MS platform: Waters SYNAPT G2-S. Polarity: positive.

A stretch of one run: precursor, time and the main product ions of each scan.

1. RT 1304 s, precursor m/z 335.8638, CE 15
mass	height
274.885	999
136.059	912
158.154	803
206.904	741
178.074	717
248.848	717
295.194	673
271.847	652
172.888	630
204.827	597
176.053	543
276.799	543
135.982	521
154.085	521
249.958	521
258.847	521
334.156	521
189.826	478

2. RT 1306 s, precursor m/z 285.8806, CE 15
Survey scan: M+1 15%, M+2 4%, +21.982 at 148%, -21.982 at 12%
mass	height
209.873	999
227.882	225
172.861	127
210.882	118
250.894	109
180.870	95
210.874	95
250.901	89
211.872	72
191.864	67
211.862	64
245.888	64
230.837	62
194.860	61
121.087	59
186.869	56
229.882	54
195.883	48

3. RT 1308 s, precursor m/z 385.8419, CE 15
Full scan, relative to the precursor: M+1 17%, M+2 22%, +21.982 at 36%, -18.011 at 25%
mass	height
295.843	999
322.835	764
256.848	559
309.800	500
355.132	485
203.108	455
221.013	455
298.815	455
163.916	441
124.938	411
211.884	397
273.849	397
213.875	382
246.861	382
209.184	353
240.855	353
319.162	353
251.862	323

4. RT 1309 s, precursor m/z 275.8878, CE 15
mass	height
201.047	999
173.050	70
202.051	58
154.079	53
173.055	50
219.058	33
171.039	32
129.881	31
210.859	29
133.022	27
150.913	23
195.869	20
211.885	20
234.125	20

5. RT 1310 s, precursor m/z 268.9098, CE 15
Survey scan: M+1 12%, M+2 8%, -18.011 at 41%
mass	height
210.882	999
192.872	674
216.862	445
171.860	420
265.120	403
162.052	344
138.970	293
155.200	285
181.066	269
140.961	260
217.885	235
192.868	219
160.878	218
244.045	218
209.897	210
162.915	193
208.903	193
212.883	193

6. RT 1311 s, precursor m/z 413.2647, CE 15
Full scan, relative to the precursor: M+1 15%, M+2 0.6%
mass	height
265.803	999
366.758	919
119.883	838
174.901	758
140.961	596
413.265	596
377.795	564
162.942	500
159.133	483
191.859	483
260.772	483
264.799	483
300.822	483
222.091	467
276.763	467
356.798	467
133.950	451
283.897	451

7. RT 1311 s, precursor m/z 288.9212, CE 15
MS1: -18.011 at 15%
mass	height
172.862	999
191.913	821
242.757	698
256.843	657
271.087	643
229.873	602
227.879	575
204.875	493
224.915	479
249.041	452
116.867	397
183.878	370
155.896	367
256.829	342
264.162	342
234.818	329
142.890	301
199.829	301

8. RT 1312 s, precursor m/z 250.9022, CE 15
mass	height
150.919	999
132.908	925
151.922	753
149.905	683
188.857	586
183.108	544
176.899	474
133.899	446
168.915	419
152.901	391
148.909	377
150.913	343
192.900	321
217.865	307
186.912	293
132.903	289
133.914	279
216.814	279

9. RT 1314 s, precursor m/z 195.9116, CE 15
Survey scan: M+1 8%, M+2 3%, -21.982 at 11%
mass	height
120.955	999
150.916	773
135.130	358
137.047	358
111.988	302
120.938	283
162.919	283

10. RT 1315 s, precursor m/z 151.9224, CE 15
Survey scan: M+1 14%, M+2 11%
mass	height
146.508	999
138.522	485
134.942	283

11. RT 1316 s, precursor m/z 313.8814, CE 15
mass	height
279.863	999
246.844	820
171.858	686
223.854	641
192.870	626
189.870	552
253.822	492
262.841	477
192.858	462
253.882	462
128.893	446
256.812	432
135.140	418
233.851	418
248.059	418
207.881	388
214.868	388
132.906	373

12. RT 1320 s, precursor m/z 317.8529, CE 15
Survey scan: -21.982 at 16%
mass	height
129.879	999
204.885	775
289.840	689
159.119	568
187.883	568
282.876	568
232.826	413
180.896	396
250.857	396
155.885	362
196.872	362
153.876	344
201.874	344
254.802	344
130.051	327
175.839	327
228.889	327
261.834	327

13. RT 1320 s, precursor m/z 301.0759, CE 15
mass	height
206.865	999
187.926	977
189.886	932
172.860	777
209.874	705
227.887	644
232.210	644
254.833	644
186.872	599
177.161	533
133.902	511
265.796	511
221.891	488
254.857	488
150.916	466
212.870	466
286.219	466
202.877	444

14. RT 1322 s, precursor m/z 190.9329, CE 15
mass	height
132.903	999
107.050	576
133.964	390
150.916	372
134.896	339
135.046	330
136.062	220
151.915	220
153.095	195
168.926	169
136.046	169
117.913	161
116.945	158
177.110	152
149.903	152
147.061	135
147.094	127

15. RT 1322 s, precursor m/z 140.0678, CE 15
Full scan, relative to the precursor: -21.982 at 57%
mass	height
107.422	999
103.173	231

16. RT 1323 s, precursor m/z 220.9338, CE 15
mass	height
133.911	999
136.060	611
174.878	481
116.929	462
137.058	462
202.923	462
120.954	444
151.920	444
143.072	426
191.938	407
205.081	407
130.146	387
150.916	351
202.034	312
168.928	296
132.899	259

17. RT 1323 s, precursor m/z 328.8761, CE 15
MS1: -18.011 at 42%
mass	height
249.830	999
127.870	903
270.843	457
194.895	404
287.852	404
268.869	367
147.911	345
209.874	345
229.897	338
258.889	279
270.854	267
208.136	242
140.917	228
207.847	220
211.817	220
218.827	213
231.923	206
233.836	206

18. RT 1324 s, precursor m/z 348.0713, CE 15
mass	height
204.835	999
249.831	401
266.836	317
214.912	255
206.898	217
289.847	211
136.059	198
270.851	195
306.871	190
266.844	170
195.089	168
331.855	157
137.068	152
212.872	141
268.027	141
289.791	141
265.891	135
136.063	129

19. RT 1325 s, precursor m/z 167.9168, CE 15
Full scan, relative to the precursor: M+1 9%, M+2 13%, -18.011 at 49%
mass	height
116.896	999
120.956	999
104.957	487
158.800	485
140.965	463
116.932	341

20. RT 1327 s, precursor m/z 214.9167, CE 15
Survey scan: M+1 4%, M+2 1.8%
mass	height
140.922	999
111.894	500
140.913	389

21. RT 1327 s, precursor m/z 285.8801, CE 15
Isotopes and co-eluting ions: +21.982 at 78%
mass	height
209.871	999
227.883	356
211.862	268
209.877	263
210.877	222
192.870	208
207.881	142
250.902	115
210.882	113
212.868	113
228.894	113
251.885	105
128.875	96
249.941	90
211.871	89
114.996	81
223.844	81
196.885	75

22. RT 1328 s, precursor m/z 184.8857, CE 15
mass	height
128.897	999
103.795	950

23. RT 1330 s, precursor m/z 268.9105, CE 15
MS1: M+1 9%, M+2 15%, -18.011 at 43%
mass	height
182.967	999
194.865	656
209.871	656
211.221	611
210.879	581
206.903	507
233.859	471
150.915	462
120.963	447
112.899	444
132.908	418
189.868	418
192.867	403
199.935	388
209.890	388
233.901	373
182.937	343
214.158	343

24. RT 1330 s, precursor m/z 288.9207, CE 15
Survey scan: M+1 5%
mass	height
212.868	999
276.090	602
168.932	578
252.902	566
172.862	530
232.829	484
210.873	470
129.882	457
198.927	445
111.872	433
229.871	421
100.944	397
277.149	385
159.901	349
211.874	337
230.912	337
128.875	325
142.879	325

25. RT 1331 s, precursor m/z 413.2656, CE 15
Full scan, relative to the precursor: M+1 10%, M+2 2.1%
mass	height
355.805	999
327.809	534
357.805	488
253.076	418
283.823	407
301.140	349
190.128	337
333.825	337
321.756	325
264.811	314
287.789	314
349.792	302
239.868	290
274.793	290
282.791	290
206.921	279
245.763	267
277.873	267

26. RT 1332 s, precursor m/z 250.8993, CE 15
mass	height
150.916	999
115.051	631
132.908	579
138.916	539
166.936	513
133.911	486
132.901	429
186.838	408
181.861	355
213.883	315
149.908	301
168.909	289
136.919	250
168.929	250
223.057	250
132.896	240
151.924	237
168.922	223

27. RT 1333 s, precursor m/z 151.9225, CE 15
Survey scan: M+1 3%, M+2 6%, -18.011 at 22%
mass	height
119.209	999
108.196	887
107.949	864
117.187	654
133.188	586
113.534	446
144.948	431
113.966	341

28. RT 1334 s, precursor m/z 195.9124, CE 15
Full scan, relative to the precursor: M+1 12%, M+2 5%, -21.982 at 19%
mass	height
133.912	999
120.951	913
130.903	685
138.962	628
116.912	514
132.907	485
170.026	485

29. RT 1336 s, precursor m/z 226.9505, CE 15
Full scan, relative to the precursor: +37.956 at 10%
mass	height
132.906	999
151.914	790
156.889	640
128.907	583
208.945	509
133.903	487
149.903	487
168.213	487
141.867	461
166.811	407
130.926	359

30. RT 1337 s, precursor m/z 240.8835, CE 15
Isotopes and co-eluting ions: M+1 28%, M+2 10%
mass	height
223.402	999
133.177	620
179.335	620
135.871	585
188.283	482
